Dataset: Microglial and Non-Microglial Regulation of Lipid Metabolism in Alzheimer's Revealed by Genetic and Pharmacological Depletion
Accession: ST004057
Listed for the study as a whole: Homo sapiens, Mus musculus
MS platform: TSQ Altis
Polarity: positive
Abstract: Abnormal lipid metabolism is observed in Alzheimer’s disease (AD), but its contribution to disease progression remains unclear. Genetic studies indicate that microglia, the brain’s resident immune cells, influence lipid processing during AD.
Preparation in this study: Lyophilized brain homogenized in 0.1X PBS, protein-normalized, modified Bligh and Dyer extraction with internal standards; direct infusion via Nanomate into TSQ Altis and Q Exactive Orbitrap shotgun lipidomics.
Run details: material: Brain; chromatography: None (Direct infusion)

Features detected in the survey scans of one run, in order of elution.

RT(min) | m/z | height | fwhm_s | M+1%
0.06 | 913.2 | 2.7e5 | 6 | -
0.06 | 957.0 | 1.4e5 | 5 | -
0.07 | 597.6 | 2.9e5 | 8 | -
0.07 | 663.8 | 2.5e5 | 5 | -
0.07 | 629.9 | 2.2e5 | 5 | -
0.08 | 903.1 | 2.3e5 | 4 | -
0.08 | 942.3 | 1.8e5 | 3 | -
0.08 | 883.8 | 2.6e5 | 6 | -
0.08 | 995.0 | 9.8e4 | 8 | -
0.09 | 968.1 | 1.5e5 | 11 | -
0.09 | 986.7 | 1.5e5 | 6 | -
0.10 | 666.9 | 2.5e5 | 5 | -
0.10 | 643.9 | 2.2e5 | 8 | -
0.11 | 898.4 | 2.9e5 | 3 | -
0.11 | 907.0 | 2.4e5 | 4 | -
0.11 | 937.0 | 1.5e5 | 6 | -
0.11 | 985.9 | 1.4e5 | 7 | -
0.12 | 973.9 | 1.7e5 | 9 | -
0.12 | 971.1 | 1.6e5 | 7 | -
0.13 | 885.0 | 2.5e5 | 5 | -
0.13 | 910.9 | 1.8e5 | 5 | -
0.13 | 622.8 | 1.6e5 | 4 | -
0.13 | 536.7 | 2.4e5 | 4 | -
0.13 | 923.3 | 1.8e5 | 6 | -
0.14 | 658.7 | 2.8e5 | 5 | -
0.14 | 671.8 | 2.3e5 | 4 | -
0.15 | 965.2 | 1.6e5 | 7 | -
0.15 | 976.8 | 1.5e5 | 5 | -
0.17 | 879.2 | 2.3e5 | 2 | -
0.17 | 926.0 | 2.3e5 | 6 | -
0.17 | 988.8 | 1.5e5 | 4 | -
0.17 | 984.0 | 1.4e5 | 3 | -
0.18 | 594.5 | 2.8e5 | 6 | -
0.18 | 875.7 | 2.8e5 | 8 | -
0.18 | 952.7 | 2.1e5 | 6 | -
0.18 | 713.8 | 1.9e5 | 4 | -
0.18 | 879.8 | 1.4e5 | 3 | -
0.18 | 913.8 | 2.6e5 | 3 | -
0.18 | 973.1 | 1.8e5 | 5 | -
0.18 | 997.8 | 1.3e5 | 4 | -
0.19 | 909.6 | 2.7e5 | 4 | -
0.19 | 865.9 | 1.7e5 | 5 | -
0.19 | 980.1 | 1.3e5 | 4 | -
0.20 | 871.8 | 2.3e5 | 9 | -
0.20 | 990.9 | 1.9e5 | 3 | -
0.22 | 858.8 | 2.8e5 | 3 | -
0.22 | 616.7 | 1.9e5 | 5 | -
0.22 | 978.2 | 1.9e5 | 8 | -
0.23 | 907.8 | 2.9e5 | 3 | -
0.23 | 622.9 | 2.8e5 | 4 | -
0.23 | 650.7 | 1.8e5 | 3 | -
0.23 | 936.9 | 1.8e5 | 4 | -
0.24 | 684.9 | 2.7e5 | 6 | -
0.24 | 870.2 | 2.7e5 | 3 | -
0.24 | 596.1 | 2.7e5 | 7 | -
0.24 | 925.0 | 1.2e5 | 7 | -
0.25 | 591.0 | 2.3e5 | 13 | -
0.25 | 975.0 | 2.2e5 | 8 | -
0.26 | 570.2 | 2.7e5 | 6 | -
0.26 | 956.4 | 2.7e5 | 14 | -
0.26 | 882.9 | 1.4e5 | 5 | -
0.27 | 912.1 | 2.3e5 | 6 | 87
0.27 | 828.0 | 2.2e5 | 9 | -
0.28 | 745.8 | 2.6e5 | 4 | -
0.28 | 620.6 | 2.4e5 | 6 | -
0.28 | 905.1 | 2.3e5 | 6 | -
0.29 | 510.7 | 2.9e5 | 4 | -
0.29 | 634.1 | 2.7e5 | 8 | -
0.29 | 901.3 | 2.7e5 | 4 | -
0.29 | 592.8 | 2.6e5 | 5 | -
0.29 | 647.9 | 2.5e5 | 6 | -
0.29 | 995.9 | 1.7e5 | 3 | -
0.30 | 541.0 | 2.8e5 | 7 | -
0.30 | 587.9 | 2.8e5 | 5 | -
0.30 | 970.8 | 2.7e5 | 2 | -
0.30 | 865.0 | 2.6e5 | 4 | -
0.30 | 984.4 | 2.4e5 | 20 | -
0.30 | 577.6 | 2.4e5 | 7 | -
0.30 | 975.9 | 2.3e5 | 11 | -
0.30 | 664.6 | 2.3e5 | 6 | -
0.31 | 831.9 | 2.9e5 | 5 | -
0.31 | 534.6 | 2.9e5 | 3 | -
0.31 | 715.8 | 2.7e5 | 14 | -
0.31 | 877.7 | 2.4e5 | 10 | -
0.31 | 825.1 | 2.4e5 | 5 | -
0.31 | 621.9 | 2.2e5 | 8 | -
0.32 | 576.8 | 2.6e5 | 6 | -
0.32 | 691.6 | 2.4e5 | 4 | -
0.32 | 727.7 | 2.3e5 | 5 | -
0.32 | 986.0 | 2.3e5 | 7 | -
0.32 | 942.1 | 2.2e5 | 2 | -
0.32 | 952.0 | 2.2e5 | 5 | -
0.33 | 684.0 | 2.9e5 | 10 | -
0.33 | 542.7 | 2.8e5 | 3 | -
0.33 | 942.9 | 2.7e5 | 5 | -
0.33 | 634.9 | 2.6e5 | 3 | -
0.33 | 635.7 | 2.6e5 | 12 | -
0.33 | 528.5 | 2.5e5 | 5 | -
0.33 | 956.0 | 1.9e5 | 6 | -
0.33 | 899.9 | 1.6e5 | 4 | -
